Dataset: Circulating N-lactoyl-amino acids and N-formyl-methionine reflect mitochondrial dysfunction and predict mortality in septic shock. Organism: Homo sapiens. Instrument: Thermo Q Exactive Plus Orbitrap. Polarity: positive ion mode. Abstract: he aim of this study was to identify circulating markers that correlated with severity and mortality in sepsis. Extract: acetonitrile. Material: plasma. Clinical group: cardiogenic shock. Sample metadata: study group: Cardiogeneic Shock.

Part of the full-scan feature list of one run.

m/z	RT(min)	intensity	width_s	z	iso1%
115.050	1.40	6.3e5	5	-	-
84.044	1.40	6.0e5	5	-	-
125.071	1.40	4.5e5	5	-	-
114.066	1.40	1.5e5	6	-	-
74.060	1.43	8.5e5	5	-	-
151.110	1.43	3.3e5	4	-	-
97.040	1.43	2.8e5	5	-	-
111.055	1.43	1.1e5	6	-	-
75.055	1.43	8.8e4	5	-	-
93.070	1.44	5.5e5	5	-	-
118.065	1.44	3.2e5	8	-	-
83.085	1.44	2.9e5	6	-	-
115.075	1.44	2.6e5	7	-	-
279.159	1.44	2.4e5	8	-	-
141.091	1.44	1.8e5	12	-	-
81.070	1.46	1.1e6	6	-	-
586.273	1.46	1.1e6	3	-	-
299.139	1.46	9.5e5	5	-	-
142.123	1.46	6.1e5	7	-	-
172.133	1.46	5.9e5	8	-	-
273.054	1.46	5.4e5	6	-	-
130.086	1.46	4.4e5	7	-	-
733.174	1.46	4.3e5	6	-	-
110.060	1.46	4.3e5	7	-	-
689.482	1.46	3.9e5	5	-	-
89.840	1.46	3.7e5	3	-	-
748.521	1.46	3.5e5	6	-	-
583.254	1.46	3.4e5	5	-	-
674.473	1.46	3.4e5	5	-	-
300.134	1.46	3.1e5	26	-	-
155.107	1.46	2.7e5	8	-	-
675.142	1.46	2.6e5	5	-	-
183.101	1.46	2.4e5	6	-	-
191.164	1.46	1.7e5	8	-	-
748.853	1.46	1.6e5	5	-	-
169.122	1.46	1.2e5	7	-	-
790.573	1.48	8.4e5	6	1	52
816.589	1.48	4.1e5	8	1	46
124.999	1.48	3.1e5	3	-	-
98.984	1.48	2.5e5	5	-	-
